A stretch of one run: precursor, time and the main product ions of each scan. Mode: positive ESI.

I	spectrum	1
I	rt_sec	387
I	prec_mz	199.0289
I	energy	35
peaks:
67.0445[5]
69.0126[13]
70.9993[5]
71.9961[7]
78.9556[4]
81.0658[15]
82.9850[25]
83.9808[3]
93.0378[11]
95.0070[12]
96.0466[3]
97.0585[24]
100.1229[9]
107.0568[12]
109.0882[3]
110.9942[18]
114.0860[7]
121.0948[14]
124.1179[3]
125.0829[4]
128.0703[5]
135.1423[4]
139.1138[3]
142.1648[3]
156.0822[3]
157.9247[100]
163.1513[6]
181.1341[7]

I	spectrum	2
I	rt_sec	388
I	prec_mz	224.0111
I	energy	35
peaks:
125.0929[2]
139.0836[2]
150.0151[3]
152.1749[3]
153.0161[4]
153.8256[3]
165.0863[10]
167.1307[5]
178.0708[10]
180.1023[3]
181.0555[4]
181.8170[2]
182.9613[100]
195.0690[9]
196.1155[3]
205.1867[8]
206.0474[26]
207.0560[36]
208.0013[19]
209.0734[5]
210.1036[5]

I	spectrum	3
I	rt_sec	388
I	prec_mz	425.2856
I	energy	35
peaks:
148.9184[5]
179.1328[12]
249.0667[12]
277.2362[36]
296.8942[23]
307.1729[4]
309.0319[6]
310.3743[7]
323.2538[20]
325.3849[15]
327.3121[9]
351.0828[9]
353.2892[7]
366.0727[21]
368.9812[25]
378.2364[13]
380.1205[19]
381.4164[29]
382.7273[4]
383.9059[100]
396.2446[8]
397.4492[30]
399.9170[11]
401.3328[7]
402.0025[21]
406.4597[21]
407.1284[11]
415.7733[32]

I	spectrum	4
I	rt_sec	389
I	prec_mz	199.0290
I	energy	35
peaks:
66.9844[4]
69.0906[9]
70.9249[2]
72.0824[4]
78.9399[4]
81.0346[9]
82.9069[17]
86.0271[4]
92.9693[10]
94.9828[10]
97.0770[15]
100.0336[8]
107.0661[12]
111.0658[12]
114.1141[5]
121.1328[14]
125.0188[6]
128.1352[5]
135.0500[2]
156.1192[2]
157.9165[100]
163.1651[4]
180.1401[3]
181.1117[7]

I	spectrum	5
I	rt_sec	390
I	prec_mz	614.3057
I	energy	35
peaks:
312.1830[24]
356.9346[28]
467.9555[62]
472.0325[12]
499.9210[26]
502.1108[37]
539.8365[57]
553.3846[35]
555.9930[48]
568.4222[36]
570.5510[11]
573.0432[100]
577.6026[30]
579.2276[12]
595.8745[46]
596.8611[48]
604.6898[59]

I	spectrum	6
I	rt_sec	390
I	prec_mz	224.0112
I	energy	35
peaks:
147.1167[2]
149.1243[2]
152.1121[6]
153.0978[9]
164.8127[3]
166.8299[3]
168.0740[2]
177.0665[4]
178.0942[8]
180.1465[4]
181.2204[4]
182.9223[100]
194.0637[2]
195.0266[5]
196.0979[4]
200.9075[7]
205.1835[10]
206.0130[14]
207.0500[31]
208.0937[16]
209.1481[4]

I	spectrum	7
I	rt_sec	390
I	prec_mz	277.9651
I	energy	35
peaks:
221.2251[2]
231.2677[7]
232.1279[3]
235.2101[100]
236.2546[35]
236.9652[49]
250.0135[4]
260.2105[17]
272.2951[3]

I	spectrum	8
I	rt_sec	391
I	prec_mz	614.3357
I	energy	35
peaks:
287.2255[10]
345.9797[9]
356.3694[21]
438.7269[18]
475.8731[45]
487.8457[10]
534.8152[11]
540.1806[9]
543.1412[12]
568.8581[16]
570.6351[63]
573.2722[14]
594.1214[37]
595.8875[96]
597.2141[100]
604.4982[58]
606.5281[47]

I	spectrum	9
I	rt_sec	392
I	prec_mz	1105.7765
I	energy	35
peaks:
1067.0292[31]
1088.1010[100]

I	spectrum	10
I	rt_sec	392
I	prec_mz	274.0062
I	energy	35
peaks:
127.0388[2]
127.9434[5]
130.0934[3]
134.9239[4]
150.1048[10]
163.1778[8]
172.0288[5]
174.1804[3]
175.1455[2]
176.9296[3]
186.0621[3]
191.1486[2]
201.9234[2]
215.9669[2]
226.0745[4]
228.1865[14]
229.9884[11]
231.2000[6]
232.8662[100]
246.1154[27]
250.9135[8]
255.1746[39]
256.0266[76]

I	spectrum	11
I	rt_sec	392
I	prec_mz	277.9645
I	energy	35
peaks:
175.0016[2]
202.1595[4]
206.0097[2]
218.0210[3]
221.1345[2]
222.0241[3]
231.0994[11]
232.1340[5]
235.1645[100]
236.9822[40]
250.0063[2]
260.0958[13]
263.2162[3]

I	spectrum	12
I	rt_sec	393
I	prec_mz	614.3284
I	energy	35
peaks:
418.4031[15]
476.1234[21]
519.4559[12]
524.4758[10]
543.5110[16]
555.0737[6]
568.1094[31]
569.2819[10]
573.0719[16]
577.8612[40]
579.2576[44]
593.2416[100]
595.2816[13]
606.3262[7]
610.8981[45]

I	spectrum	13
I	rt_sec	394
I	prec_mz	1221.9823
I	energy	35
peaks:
553.7876[3]
745.8413[5]
766.1784[3]
778.0920[11]
779.1116[2]
858.5098[4]
866.1082[4]
867.0897[2]
878.2222[20]
879.1768[2]
890.2446[18]
891.2350[3]
958.3549[3]
978.1952[22]
979.2794[4]
990.2211[51]
1070.2899[3]
1090.2003[100]
1091.1744[6]

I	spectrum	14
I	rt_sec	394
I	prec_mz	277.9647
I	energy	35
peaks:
171.9606[3]
190.8009[3]
231.0634[6]
231.9580[5]
235.1599[100]
237.0688[49]
248.8300[6]
250.0366[3]
254.7142[2]
260.1031[19]

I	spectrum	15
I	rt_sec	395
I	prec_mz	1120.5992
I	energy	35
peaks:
618.4927[27]
990.3109[70]
1077.5345[100]
1102.2546[21]

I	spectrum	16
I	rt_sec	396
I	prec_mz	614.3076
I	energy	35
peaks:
332.3497[14]
380.9360[36]
468.0798[24]
524.9118[36]
554.6669[87]
572.8313[16]
578.3185[89]
585.9085[49]
586.5975[80]
593.4951[39]
595.1958[92]
596.2839[49]
598.6179[100]
604.8497[34]

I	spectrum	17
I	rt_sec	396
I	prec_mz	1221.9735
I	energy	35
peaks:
755.2401[3]
766.1071[8]
778.1193[4]
866.0980[4]
867.2137[2]
878.1490[19]
890.2725[16]
978.0437[11]
990.2577[42]
1090.1221[100]
1091.0699[3]

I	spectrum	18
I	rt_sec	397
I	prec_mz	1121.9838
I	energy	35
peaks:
543.7057[4]
666.0437[3]
766.0405[5]
767.2618[2]
778.2061[17]
779.2715[3]
790.3754[4]
870.2206[5]
878.2169[19]
879.1276[8]
890.1217[24]
890.8741[6]
899.0238[2]
970.3032[3]
990.2435[100]
991.2410[8]
1008.1440[2]

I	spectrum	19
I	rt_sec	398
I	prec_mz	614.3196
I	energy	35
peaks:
289.2162[15]
291.3588[47]
297.2452[48]
341.2853[37]
488.0637[18]
492.2833[7]
521.5792[24]
540.2103[15]
544.1230[27]
550.6701[31]
555.2427[19]
567.7673[18]
569.8133[20]
572.9324[100]
588.3619[16]
591.4260[63]
593.9583[21]
595.1879[23]
596.1601[62]

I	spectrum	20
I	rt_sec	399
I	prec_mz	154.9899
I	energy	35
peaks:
113.8755[100]

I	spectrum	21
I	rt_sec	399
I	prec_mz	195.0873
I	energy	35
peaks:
89.0669[2]
133.0730[4]
138.0195[100]
149.0868[2]
151.1636[4]
153.9925[7]
163.1557[3]
167.1552[5]
177.0396[16]

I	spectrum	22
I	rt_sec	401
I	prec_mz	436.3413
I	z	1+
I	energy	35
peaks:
149.0169[7]
279.0685[4]
391.1053[100]
394.9551[8]
407.1013[3]

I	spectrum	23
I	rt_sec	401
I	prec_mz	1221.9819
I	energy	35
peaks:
758.1212[5]
766.1781[11]
778.0641[20]
858.2330[6]
866.1432[4]
867.0189[4]
878.1722[16]
879.1427[3]
890.2638[16]
958.0576[5]
970.0934[3]
978.2135[22]
990.1732[55]
1090.1266[100]
1091.3198[11]
1181.5293[3]

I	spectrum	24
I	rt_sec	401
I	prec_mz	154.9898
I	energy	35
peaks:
113.8599[100]

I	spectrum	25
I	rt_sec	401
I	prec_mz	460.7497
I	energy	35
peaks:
133.1057[4]
225.0413[3]
271.3127[3]
290.0898[4]
343.8515[13]
358.6521[4]
361.9003[2]
366.9859[7]
375.0020[2]
381.9214[5]
398.1537[6]
413.9860[4]
415.9494[6]
416.8024[14]
419.2456[100]
419.9024[5]
422.4406[9]
433.0165[2]
437.4765[10]
442.0296[8]
443.3569[9]

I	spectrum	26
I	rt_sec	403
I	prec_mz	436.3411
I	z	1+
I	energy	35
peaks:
149.1301[4]
360.0730[2]
390.4475[13]
391.0665[100]
425.7213[3]
427.1208[4]

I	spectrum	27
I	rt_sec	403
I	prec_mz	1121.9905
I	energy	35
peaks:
666.0320[2]
667.2652[4]
678.4040[4]
766.0928[5]
767.1479[4]
778.2605[12]
779.1730[3]
790.3193[5]
878.2053[25]
879.2909[4]
890.1906[26]
970.1754[11]
990.2102[100]
991.2300[15]

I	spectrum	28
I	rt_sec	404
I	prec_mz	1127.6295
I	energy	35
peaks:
1041.8978[100]
1096.3748[100]

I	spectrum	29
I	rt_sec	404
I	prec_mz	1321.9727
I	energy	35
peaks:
746.3710[2]
778.0407[4]
846.0614[2]
865.4865[4]
866.1508[6]
878.0999[11]
958.4858[3]
965.9912[3]
978.1887[21]
979.2478[2]
990.1321[30]
1078.2881[9]
1090.1473[66]
1091.2865[6]
1190.1323[100]
1191.0745[5]

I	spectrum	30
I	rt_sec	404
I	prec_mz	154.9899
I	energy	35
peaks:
113.8890[100]

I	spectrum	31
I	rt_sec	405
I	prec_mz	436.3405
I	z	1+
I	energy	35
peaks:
149.0217[3]
279.0424[2]
362.7896[2]
391.1011[100]
417.9249[4]
424.2706[2]

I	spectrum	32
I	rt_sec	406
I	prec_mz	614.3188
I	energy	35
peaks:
265.1621[26]
299.0944[22]
444.3686[17]
480.5757[4]
497.2328[36]
547.6966[28]
558.2656[31]
560.3076[35]
567.5827[22]
568.5775[25]
573.0287[100]
594.4862[45]
595.1035[10]
596.1992[73]
599.2905[33]

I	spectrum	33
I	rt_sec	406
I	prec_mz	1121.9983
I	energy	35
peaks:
455.2148[2]
534.0762[3]
666.1359[3]
678.1689[3]
759.2400[3]
765.8544[6]
767.2851[2]
778.1345[10]
779.1196[2]
790.0701[5]
856.3031[2]
876.1758[2]
878.1149[21]
879.1199[14]
890.2148[28]
891.3068[3]
990.0978[100]
991.1251[12]

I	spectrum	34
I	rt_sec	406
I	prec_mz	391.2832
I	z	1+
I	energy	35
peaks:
139.9200[3]
148.9114[100]
150.1189[52]
167.9699[14]
200.1069[2]
280.3436[19]
306.2869[2]
311.7040[2]
333.2194[4]
347.3122[3]
351.0114[18]
361.2095[6]
363.9666[6]
374.3199[8]
375.2092[4]
383.0410[7]

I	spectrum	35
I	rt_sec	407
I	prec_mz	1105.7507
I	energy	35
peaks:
1082.0575[100]
1095.5389[51]

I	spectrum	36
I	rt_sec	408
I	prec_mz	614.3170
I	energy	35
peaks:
234.0394[52]
294.2516[41]
307.1624[32]
398.0276[29]
436.6828[36]
455.2850[50]
460.8788[26]
509.8859[11]
553.3653[63]
567.9451[100]
572.5484[10]
586.2249[24]
596.0121[41]
596.7195[28]
605.2198[74]
606.4793[49]
614.3176[54]

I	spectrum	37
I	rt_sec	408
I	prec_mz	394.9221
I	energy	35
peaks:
136.9212[22]
150.0087[6]
173.1507[9]
191.2348[14]
194.9821[10]
263.1257[14]
269.1865[8]
278.1080[11]
282.7133[11]
285.0664[12]
319.9180[6]
320.9041[5]
338.9582[100]
347.0644[7]
347.9348[9]
349.1074[24]
350.1864[48]
352.3359[21]
353.0884[17]
353.7340[63]
358.2783[5]
367.0869[38]
371.6807[23]
377.1826[47]
379.8192[17]
386.4606[5]
389.9650[8]

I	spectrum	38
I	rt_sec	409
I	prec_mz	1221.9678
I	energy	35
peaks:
455.3646[2]
555.0795[2]
766.3998[7]
778.0917[9]
856.4701[3]
866.5007[3]
878.0366[23]
878.9897[3]
890.2593[13]
958.2024[2]
970.1674[9]
978.1747[20]
979.2000[11]
990.0758[45]
991.0071[3]
1070.3329[3]
1090.1680[100]
1091.2167[6]
1108.3342[3]

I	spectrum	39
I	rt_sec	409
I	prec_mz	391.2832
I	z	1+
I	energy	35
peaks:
120.9604[3]
148.9645[100]
149.9604[39]
166.9636[31]
244.7392[5]
250.2744[2]
259.7497[3]
261.2602[7]
262.0818[3]
266.1542[3]
275.0006[3]
278.7746[9]
280.0199[18]
291.0076[4]
296.3548[4]
320.1357[8]
329.2369[2]
347.1083[5]
348.1666[2]
350.8853[4]
352.2624[3]
354.0627[4]
364.8643[6]
374.1172[21]

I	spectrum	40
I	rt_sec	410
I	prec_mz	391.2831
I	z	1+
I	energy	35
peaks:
148.9775[100]
150.0174[35]
167.1040[39]
167.9640[8]
206.1525[3]
208.1691[3]
261.3006[13]
262.1928[5]
275.1104[2]
279.1708[8]
279.9787[26]
294.0850[3]
302.9138[10]
315.2211[4]
327.0479[3]
332.9636[6]
346.1392[7]
347.3821[2]
349.0873[7]
350.9317[3]
369.7530[2]
374.2274[14]
381.8784[6]

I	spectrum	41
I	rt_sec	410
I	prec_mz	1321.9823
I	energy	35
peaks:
470.9781[2]
555.0775[3]
666.1116[3]
766.2432[12]
837.8937[3]
866.1798[14]
878.0864[26]
957.9231[7]
966.2490[3]
967.2705[5]
968.0248[3]
975.9635[2]
978.1487[25]
979.1580[10]
990.1128[34]
1058.2278[3]
1059.1016[3]
1078.0991[21]
1079.1307[6]
1090.1953[100]
1170.4307[4]
1190.2029[98]
1191.2332[10]

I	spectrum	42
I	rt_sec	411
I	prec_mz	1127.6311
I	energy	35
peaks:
1084.2152[100]

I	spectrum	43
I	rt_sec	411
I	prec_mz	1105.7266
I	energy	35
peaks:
479.5223[14]
957.6936[16]
1000.6287[19]
1018.0103[22]
1087.1970[64]
1087.9076[100]

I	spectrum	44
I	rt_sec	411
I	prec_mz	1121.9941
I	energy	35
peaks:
532.9139[3]
544.3268[2]
567.2526[3]
665.9792[6]
766.0767[4]
766.8781[2]
778.1772[14]
790.1750[13]
791.3470[3]
858.3070[4]
878.1520[32]
879.2982[2]
890.2037[38]
896.2253[3]
950.3496[2]
970.3116[7]
990.1697[100]
991.2126[10]
1103.6780[2]

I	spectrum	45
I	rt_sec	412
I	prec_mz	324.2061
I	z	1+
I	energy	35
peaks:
212.0863[3]
268.1430[100]

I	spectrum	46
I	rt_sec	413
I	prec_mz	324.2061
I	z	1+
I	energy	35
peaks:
212.0126[3]
213.1648[3]
268.1828[60]
269.1925[100]

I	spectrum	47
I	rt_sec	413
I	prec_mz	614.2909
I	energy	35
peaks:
282.1680[14]
307.9483[25]
470.2630[24]
520.9507[26]
521.6122[20]
529.4490[38]
557.2383[38]
560.2481[48]
567.9719[16]
572.9512[74]
574.1437[15]
591.4153[54]
595.1361[51]
597.0333[45]
598.1329[93]
602.5389[100]

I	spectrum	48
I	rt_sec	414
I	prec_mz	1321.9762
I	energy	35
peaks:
644.1220[3]
766.1699[7]
767.0366[4]
866.1782[5]
878.1128[17]
879.0865[3]
978.1975[18]
990.1196[45]
1078.1039[19]
1090.0972[75]
1190.1038[100]
1191.0438[11]

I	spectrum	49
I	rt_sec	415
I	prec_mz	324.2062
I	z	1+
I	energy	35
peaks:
212.1209[4]
268.1745[100]

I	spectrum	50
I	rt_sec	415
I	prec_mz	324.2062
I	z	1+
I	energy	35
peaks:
212.0357[3]
268.1621[64]
269.1863[100]
307.0335[3]

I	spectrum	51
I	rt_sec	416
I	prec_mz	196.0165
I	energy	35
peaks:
110.0598[4]
124.1116[2]
138.0153[97]
138.9977[14]
151.1271[5]
152.0077[6]
154.8873[100]
167.9610[3]
170.0015[3]
172.8167[3]
176.9525[5]
177.9969[14]

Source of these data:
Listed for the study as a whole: Petroselinum crispum, blank sample
Instrument: LTQ-FT (Thermo Fisher Scientific)
Run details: organism: Petroselinum crispum; cultivar: Paramount; treatment: cultivation shelf grown
Project: LC-MS analysis of parsley
